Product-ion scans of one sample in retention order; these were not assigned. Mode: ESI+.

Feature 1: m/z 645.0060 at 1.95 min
+++ (over 25%): 645.013. ++ (5 to 25%): 284.013, 380.898, 387.954, 397.194, 452.324, 502.732, 564.862, 585.427, 628.944.

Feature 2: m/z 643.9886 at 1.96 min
+++ (over 25%): 307.017, 333.924, 343.828, 353.967, 363.194, 473.110, 504.475, 557.952, 571.104, 622.024.

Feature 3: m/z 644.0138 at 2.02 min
+++ (over 25%): 644.014. ++ (5 to 25%): 219.919, 292.956, 549.825, 569.967, 619.168, 641.009. + (up to 5%): 380.914, 404.727, 561.949.

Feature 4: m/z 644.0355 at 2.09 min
+++ (over 25%): 164.063, 200.966, 235.083, 301.159, 417.118, 441.169, 487.875, 538.016, 585.254, 599.394.

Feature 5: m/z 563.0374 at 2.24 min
+++ (over 25%): 293.012. ++ (5 to 25%): 156.012, 271.031, 294.017, 311.026, 338.978, 344.997, 346.991, 363.016. + (up to 5%): 294.999.

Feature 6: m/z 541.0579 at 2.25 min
+++ (over 25%): 156.011, 271.032. ++ (5 to 25%): 158.008, 255.005, 261.017, 273.026, 358.911, 363.001, 428.278, 498.537.

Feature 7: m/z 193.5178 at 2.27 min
+++ (over 25%): 135.045, 181.114, 182.008. ++ (5 to 25%): 79.055, 120.084, 150.030, 172.046, 173.064, 179.989, 182.111.

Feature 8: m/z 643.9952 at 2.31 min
+++ (over 25%): 331.083, 402.406, 480.799, 484.840, 515.488, 546.430, 558.578, 565.455, 602.007, 641.004.

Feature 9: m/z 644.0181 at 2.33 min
+++ (over 25%): 644.013. ++ (5 to 25%): 408.824, 641.017. + (up to 5%): 80.949, 324.867, 345.295, 370.891, 527.190, 547.815, 642.015.

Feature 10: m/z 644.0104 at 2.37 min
+++ (over 25%): 644.009. ++ (5 to 25%): 374.851, 382.922, 429.454, 465.953, 547.474, 564.990, 581.885, 623.022, 640.994.

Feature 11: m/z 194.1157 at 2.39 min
+++ (over 25%): 135.044, 194.116. ++ (5 to 25%): 105.035, 116.983, 128.025, 135.019, 136.046, 144.001, 169.043. + (up to 5%): 120.087.

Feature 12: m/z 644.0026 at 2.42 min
+++ (over 25%): 165.025, 442.879, 477.248, 487.198, 503.046, 516.910, 570.413, 572.773, 590.170, 640.997.

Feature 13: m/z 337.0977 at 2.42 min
+++ (over 25%): 95.891, 146.014, 170.020, 177.053, 198.964, 217.264, 272.934, 294.873, 302.965, 305.816.

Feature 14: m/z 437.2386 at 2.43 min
+++ (over 25%): 437.233. ++ (5 to 25%): 284.016, 296.958, 316.900, 345.888, 366.981, 384.932, 403.020, 424.911, 435.402.

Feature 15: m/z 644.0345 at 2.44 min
+++ (over 25%): 130.049, 135.083, 307.097, 406.028, 407.839, 438.807, 442.073, 588.452, 640.906, 641.016.

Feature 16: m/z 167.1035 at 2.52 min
+++ (over 25%): 84.959, 143.999. ++ (5 to 25%): 85.025, 120.980, 124.022, 125.983, 161.989. + (up to 5%): 139.985, 167.102.

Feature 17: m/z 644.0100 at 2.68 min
+++ (over 25%): 644.011. ++ (5 to 25%): 163.076, 192.958, 354.995, 455.922, 511.899, 547.380, 572.545, 627.450, 640.992.

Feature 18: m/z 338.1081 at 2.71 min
+++ (over 25%): 338.107. ++ (5 to 25%): 167.926, 214.970, 223.042, 235.089, 247.977, 283.997, 300.025, 331.198, 333.991.

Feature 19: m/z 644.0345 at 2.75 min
+++ (over 25%): 250.977, 434.426, 525.956, 527.418, 547.383, 556.566, 577.001, 585.435, 597.950, 632.090.

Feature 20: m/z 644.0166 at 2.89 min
+++ (over 25%): 644.009. ++ (5 to 25%): 375.814, 466.025, 564.815, 591.989, 600.016, 602.010, 603.033, 622.012, 641.009.

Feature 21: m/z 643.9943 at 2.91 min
+++ (over 25%): 143.019, 211.065, 285.080, 319.068, 386.882, 481.394, 535.934, 570.424, 621.947, 640.992.

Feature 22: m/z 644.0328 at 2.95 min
+++ (over 25%): 131.083, 136.921, 298.998, 313.973, 427.228, 463.046, 505.069, 602.022, 640.514, 641.455.

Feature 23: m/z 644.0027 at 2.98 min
+++ (over 25%): 334.931, 370.400, 371.860, 435.047, 455.533, 457.492, 468.753, 471.678, 603.004, 622.033.

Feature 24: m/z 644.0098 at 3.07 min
+++ (over 25%): 644.007. ++ (5 to 25%): 357.932, 439.789, 448.319, 449.938, 517.754, 534.680, 535.601, 577.724, 641.001.

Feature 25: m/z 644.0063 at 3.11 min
+++ (over 25%): 644.010. ++ (5 to 25%): 312.882, 315.834, 317.949, 455.990, 512.947, 550.481, 578.012, 641.005, 641.864.

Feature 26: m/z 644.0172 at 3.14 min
+++ (over 25%): 644.010. ++ (5 to 25%): 115.954, 287.894, 309.902, 455.491, 510.848, 530.130, 582.025, 613.136, 637.287.

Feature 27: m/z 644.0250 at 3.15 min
+++ (over 25%): 293.953, 373.338, 436.324, 465.898, 537.200, 569.366, 574.114, 577.990, 609.050, 640.999.

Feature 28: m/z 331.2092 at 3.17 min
+++ (over 25%): 331.208. ++ (5 to 25%): 149.060, 257.926, 265.170, 307.008, 329.191. + (up to 5%): 137.026, 151.102, 213.959, 221.996.

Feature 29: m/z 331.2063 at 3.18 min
+++ (over 25%): 331.209. ++ (5 to 25%): 93.070, 149.060, 189.159, 255.102, 261.958, 282.033, 282.083, 300.140, 329.197.

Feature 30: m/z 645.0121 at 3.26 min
+++ (over 25%): 270.160, 337.202, 406.820, 423.950, 451.474, 466.314, 535.393, 575.429, 589.513, 645.021.

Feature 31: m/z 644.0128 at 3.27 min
+++ (over 25%): 644.010. ++ (5 to 25%): 209.028, 411.050, 414.087, 438.756, 489.737, 496.406, 553.693, 604.886, 609.938.

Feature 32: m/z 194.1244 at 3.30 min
+++ (over 25%): 84.090, 84.960, 89.059, 135.046, 164.144, 169.998, 170.973, 175.012, 176.964, 177.015.

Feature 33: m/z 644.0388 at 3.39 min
+++ (over 25%): 202.018, 218.934, 444.390, 508.961, 519.750, 543.699, 560.741, 611.262, 635.032, 642.342.

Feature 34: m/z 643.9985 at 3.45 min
+++ (over 25%): 644.005. ++ (5 to 25%): 179.040, 195.013, 285.900, 300.858, 472.911, 481.732, 544.566, 547.032, 559.022.

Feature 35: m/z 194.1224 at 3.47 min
+++ (over 25%): 194.120. ++ (5 to 25%): 121.054, 135.042, 142.987, 149.022, 152.971, 154.941, 166.056, 174.053, 178.014.

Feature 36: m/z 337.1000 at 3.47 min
+++ (over 25%): 337.105. ++ (5 to 25%): 197.037. + (up to 5%): 119.045, 179.008, 184.916, 216.990, 288.222, 295.921, 298.891, 327.111.

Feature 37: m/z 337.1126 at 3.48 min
+++ (over 25%): 85.045, 114.962, 123.118, 225.011, 230.950, 292.948, 310.913, 329.003, 332.219, 332.783.

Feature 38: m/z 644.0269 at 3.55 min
+++ (over 25%): 202.947, 278.969, 415.985, 469.003, 473.010, 512.212, 519.109, 622.040, 641.359, 642.354.

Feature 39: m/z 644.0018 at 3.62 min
+++ (over 25%): 134.046, 175.016, 208.954, 246.116, 420.786, 447.381, 448.983, 488.977, 504.901, 517.371.

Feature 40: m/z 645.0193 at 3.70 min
+++ (over 25%): 208.118, 260.024, 378.283, 380.838, 401.710, 474.776, 490.210, 504.004, 546.925, 579.785.

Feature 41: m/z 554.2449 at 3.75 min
+++ (over 25%): 554.244. ++ (5 to 25%): 345.317, 361.833, 367.911, 492.029, 500.215, 501.221, 518.225, 519.222, 536.237.

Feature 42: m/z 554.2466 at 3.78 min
+++ (over 25%): 554.246. ++ (5 to 25%): 344.820, 467.000, 471.141, 500.218, 518.226, 519.237, 536.237, 536.628. + (up to 5%): 343.040.

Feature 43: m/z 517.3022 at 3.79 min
+++ (over 25%): 126.022, 337.255, 462.267, 463.268. ++ (5 to 25%): 213.162, 227.144, 319.245, 464.274, 480.276, 481.278.

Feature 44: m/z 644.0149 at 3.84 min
+++ (over 25%): 644.016. ++ (5 to 25%): 207.878, 215.023, 273.959, 356.890, 454.232, 484.413, 528.372, 624.314, 641.008.

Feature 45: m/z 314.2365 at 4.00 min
+++ (over 25%): 149.060. ++ (5 to 25%): 84.961, 105.032, 137.098, 173.112, 189.070, 234.038, 281.219, 284.017, 306.949.

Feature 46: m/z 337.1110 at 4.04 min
+++ (over 25%): 136.074, 183.960, 207.983, 249.159, 261.001, 283.945, 297.190, 309.119, 314.002, 331.127.

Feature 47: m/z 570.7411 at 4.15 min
+++ (over 25%): 89.059, 124.082, 133.087, 166.091, 177.110, 188.104, 210.120, 254.143. ++ (5 to 25%): 309.170, 373.276.

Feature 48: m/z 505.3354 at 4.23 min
+++ (over 25%): 505.332. ++ (5 to 25%): 124.079, 133.086, 175.084, 177.120, 195.764, 305.163, 471.013, 473.921, 475.253.

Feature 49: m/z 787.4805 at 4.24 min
+++ (over 25%): 89.058, 133.085, 177.110. ++ (5 to 25%): 102.067, 175.103, 199.125, 232.129, 265.164, 280.175, 383.214.

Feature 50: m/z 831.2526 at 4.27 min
+++ (over 25%): 89.058, 133.086, 177.112. ++ (5 to 25%): 117.088, 143.068, 168.106, 190.121, 243.155, 327.197, 782.950.

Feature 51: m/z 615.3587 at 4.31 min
+++ (over 25%): 87.043, 89.058, 124.081, 133.085, 146.094, 166.091, 177.112, 188.105, 210.117, 254.142.

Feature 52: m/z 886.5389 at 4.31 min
+++ (over 25%): 133.085, 177.110. ++ (5 to 25%): 102.067, 111.074, 117.090, 155.098, 159.112, 190.117, 199.126, 573.356.

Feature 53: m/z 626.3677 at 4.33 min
+++ (over 25%): 89.059, 102.067, 124.080, 133.086, 177.113, 623.031. ++ (5 to 25%): 144.076, 146.095, 166.090, 221.141.

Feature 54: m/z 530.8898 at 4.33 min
+++ (over 25%): 80.054, 89.059, 102.067, 124.080, 133.087, 155.100, 177.113. ++ (5 to 25%): 87.043, 146.095, 221.140.

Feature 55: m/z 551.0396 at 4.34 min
+++ (over 25%): 89.058, 102.067, 124.081, 133.086, 166.091, 177.113. ++ (5 to 25%): 80.054, 87.043, 144.078, 188.106.

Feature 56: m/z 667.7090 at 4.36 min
+++ (over 25%): 80.055, 89.060, 124.080, 133.086, 166.094, 177.113, 188.107, 232.132, 254.145, 664.532.

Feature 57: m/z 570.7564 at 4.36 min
+++ (over 25%): 89.058, 102.067, 124.081, 133.086, 146.096, 177.112, 221.137. ++ (5 to 25%): 80.054, 155.098, 168.109.

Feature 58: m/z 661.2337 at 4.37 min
+++ (over 25%): 89.059, 102.066, 124.081, 133.086, 146.095, 177.112. ++ (5 to 25%): 87.042, 155.099, 168.107, 199.124.

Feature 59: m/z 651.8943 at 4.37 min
+++ (over 25%): 89.059, 102.067, 124.082, 133.086, 146.093, 155.098, 177.112, 221.139. ++ (5 to 25%): 87.042, 168.106.

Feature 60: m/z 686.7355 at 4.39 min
+++ (over 25%): 87.042, 89.060, 102.068, 117.090, 124.080, 133.086, 155.098, 166.089, 177.110. ++ (5 to 25%): 221.138.

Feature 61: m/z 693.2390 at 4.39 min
+++ (over 25%): 87.043, 89.058, 117.090, 124.080, 133.087, 146.093, 177.113, 188.102, 199.127, 221.137.

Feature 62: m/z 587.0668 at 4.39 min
+++ (over 25%): 89.059, 102.066, 124.081, 133.085, 146.094, 177.114. ++ (5 to 25%): 144.077, 155.099, 166.092, 221.139.

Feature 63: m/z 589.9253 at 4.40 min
+++ (over 25%): 80.053, 87.043, 89.059, 102.067, 124.080, 133.086, 168.108, 177.114, 221.138. ++ (5 to 25%): 146.094.

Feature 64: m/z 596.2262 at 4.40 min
+++ (over 25%): 89.059, 102.068, 124.081, 133.085, 146.095, 177.113. ++ (5 to 25%): 80.053, 87.043, 199.125, 221.137.

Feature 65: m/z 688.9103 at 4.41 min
+++ (over 25%): 87.046, 89.059, 102.069, 124.083, 133.084, 155.099, 168.108, 177.113, 199.127, 686.386.

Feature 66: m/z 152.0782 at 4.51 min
+++ (over 25%): 111.980, 114.038, 120.057, 128.022, 129.062, 133.068, 138.068, 141.068, 148.024, 150.075.

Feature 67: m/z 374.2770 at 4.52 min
+++ (over 25%): 355.263, 356.267. ++ (5 to 25%): 145.101, 159.117, 199.149, 213.165, 239.182, 245.155, 337.255, 374.279.

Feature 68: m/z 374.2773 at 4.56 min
+++ (over 25%): 355.264. ++ (5 to 25%): 159.117, 213.164, 239.180, 245.153, 254.204, 337.254, 356.267, 374.277. + (up to 5%): 227.179.

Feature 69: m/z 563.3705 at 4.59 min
+++ (over 25%): 563.377. ++ (5 to 25%): 83.020, 89.051, 133.082, 160.011, 267.184, 354.860, 498.807, 515.763. + (up to 5%): 181.092.

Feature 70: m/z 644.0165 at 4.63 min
+++ (over 25%): 120.079, 146.089, 338.048, 441.755, 472.798, 518.231, 555.019, 579.035, 594.943, 635.510.

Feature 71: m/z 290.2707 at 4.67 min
+++ (over 25%): 290.272. ++ (5 to 25%): 165.011, 206.930, 211.039, 242.253, 254.969, 260.959, 266.015, 271.921, 286.064.

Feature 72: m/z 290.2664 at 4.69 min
+++ (over 25%): 290.270. ++ (5 to 25%): 114.918, 143.035, 186.979, 230.942, 236.095, 242.249, 242.956, 243.251, 258.920.

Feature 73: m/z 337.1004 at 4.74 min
+++ (over 25%): 337.103. ++ (5 to 25%): 177.014, 207.943, 237.114, 249.143, 281.259, 288.897, 294.863, 330.302, 331.224.

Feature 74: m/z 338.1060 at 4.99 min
+++ (over 25%): 156.030, 175.034, 184.073, 230.077, 240.008, 246.903, 265.136, 279.092, 300.910, 314.123.

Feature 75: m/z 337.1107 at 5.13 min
+++ (over 25%): 95.094, 96.045, 138.119, 218.056, 276.332, 293.133, 312.903, 316.073, 323.112, 330.904.

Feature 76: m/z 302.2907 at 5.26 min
+++ (over 25%): 88.072, 115.065, 125.095, 171.022, 193.135, 217.083, 233.069, 273.137, 282.279, 297.912.

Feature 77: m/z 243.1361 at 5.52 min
+++ (over 25%): 243.135. ++ (5 to 25%): 84.959, 116.001, 161.973, 179.001, 203.991, 209.027, 221.111, 225.977, 239.290.

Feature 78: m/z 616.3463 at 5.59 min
+++ (over 25%): 188.095, 246.921, 247.935, 313.275, 329.966, 393.977, 413.982, 532.296, 558.018, 616.339.

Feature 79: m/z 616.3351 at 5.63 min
+++ (over 25%): 188.092, 245.937, 313.271, 393.987, 532.311, 533.308, 558.018, 580.329, 598.333, 616.344.

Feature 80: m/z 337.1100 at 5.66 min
+++ (over 25%): 337.106. ++ (5 to 25%): 198.016, 290.933, 319.769, 321.316, 324.197, 331.215, 335.222. + (up to 5%): 228.888, 292.967.

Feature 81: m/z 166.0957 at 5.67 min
+++ (over 25%): 84.959, 102.971, 162.005. ++ (5 to 25%): 115.956, 138.088, 138.991, 143.977, 143.997, 148.080, 166.097.

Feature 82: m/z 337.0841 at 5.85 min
+++ (over 25%): 111.122, 165.166, 169.033, 193.018, 214.959, 227.073, 269.140, 293.884, 315.370, 315.974.

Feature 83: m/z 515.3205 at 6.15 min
+++ (over 25%): 104.107, 459.249, 515.321. ++ (5 to 25%): 124.086, 146.984, 313.270, 327.290, 427.689, 460.253, 513.303.

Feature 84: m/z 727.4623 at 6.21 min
+++ (over 25%): 727.456. ++ (5 to 25%): 99.041, 226.090, 285.108, 369.086, 398.437, 405.150, 454.230, 641.379, 645.543.

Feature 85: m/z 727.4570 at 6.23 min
+++ (over 25%): 727.467. + (up to 5%): 120.990, 200.099, 287.156, 345.340, 380.944, 405.497, 631.033, 631.221, 725.548.

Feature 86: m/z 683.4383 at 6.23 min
+++ (over 25%): 683.432. ++ (5 to 25%): 309.133, 540.533, 592.527, 597.320, 663.285, 670.612. + (up to 5%): 377.062, 539.523, 637.266.

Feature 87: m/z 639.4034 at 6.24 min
+++ (over 25%): 639.412. ++ (5 to 25%): 156.983, 553.297. + (up to 5%): 215.087, 282.264, 290.883, 341.304, 523.023, 571.711, 637.369.

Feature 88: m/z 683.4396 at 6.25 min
+++ (over 25%): 683.435. + (up to 5%): 211.030, 428.720, 443.130, 539.542, 545.542, 561.362, 590.543, 597.327, 681.221.

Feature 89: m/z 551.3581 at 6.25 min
+++ (over 25%): 551.357. ++ (5 to 25%): 185.079, 215.093, 244.127, 266.027, 303.183, 441.657, 465.241, 531.179, 548.302.

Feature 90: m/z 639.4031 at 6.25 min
+++ (over 25%): 639.408. ++ (5 to 25%): 555.312. + (up to 5%): 136.116, 199.100, 418.059, 452.934, 455.387, 545.486, 553.290, 622.536.

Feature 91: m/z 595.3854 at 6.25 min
+++ (over 25%): 595.385. ++ (5 to 25%): 104.107, 184.077, 242.281, 268.925, 326.111, 361.129, 509.273, 593.715. + (up to 5%): 303.134.

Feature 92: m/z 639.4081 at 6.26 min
+++ (over 25%): 639.410. + (up to 5%): 139.078, 142.056, 143.041, 186.089, 199.095, 243.069, 243.113, 339.295, 636.462.

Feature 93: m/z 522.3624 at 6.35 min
+++ (over 25%): 104.108, 125.003, 184.075, 341.304. ++ (5 to 25%): 88.041, 424.287, 489.279, 504.347, 520.271, 520.363.

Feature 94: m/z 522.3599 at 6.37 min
+++ (over 25%): 104.105, 184.075, 522.361. ++ (5 to 25%): 124.998, 132.930, 152.072, 341.315, 449.119, 460.193, 520.252.

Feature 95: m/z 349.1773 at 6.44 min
+++ (over 25%): 349.176. ++ (5 to 25%): 97.048, 189.153, 241.036, 263.998, 289.979, 315.350, 323.047, 327.025, 347.181.

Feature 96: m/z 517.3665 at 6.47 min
+++ (over 25%): 517.374. ++ (5 to 25%): 104.104, 165.075, 184.088, 214.889, 334.995, 367.156, 425.020, 462.748, 487.065.

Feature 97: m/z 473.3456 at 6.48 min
+++ (over 25%): 473.344. ++ (5 to 25%): 137.111, 179.005, 201.130, 290.076, 413.090, 417.276, 433.180, 454.051, 471.251.

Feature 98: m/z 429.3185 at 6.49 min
+++ (over 25%): 429.317. ++ (5 to 25%): 84.080, 123.149, 147.117, 288.887, 303.110, 303.180, 314.211, 325.224, 348.125.

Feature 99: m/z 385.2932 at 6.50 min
+++ (over 25%): 385.293. ++ (5 to 25%): 192.941, 252.072, 253.102, 269.979, 284.044, 332.020, 345.212, 350.932, 383.288.

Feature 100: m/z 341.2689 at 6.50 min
+++ (over 25%): 341.265. ++ (5 to 25%): 80.948, 97.062, 195.091, 228.915, 240.244, 251.146, 306.833, 331.215, 339.293.

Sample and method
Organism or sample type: Homo sapiens
MS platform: impact
Preparation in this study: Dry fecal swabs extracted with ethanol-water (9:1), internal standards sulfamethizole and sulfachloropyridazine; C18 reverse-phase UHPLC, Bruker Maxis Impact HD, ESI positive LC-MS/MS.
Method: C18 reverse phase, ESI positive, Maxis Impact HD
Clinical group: healthy
Extract: ethanol-water (9:1)
Material: feces
Time: day 18
Study: Malawi Legume Study
Keywords: Stool, metabolomics
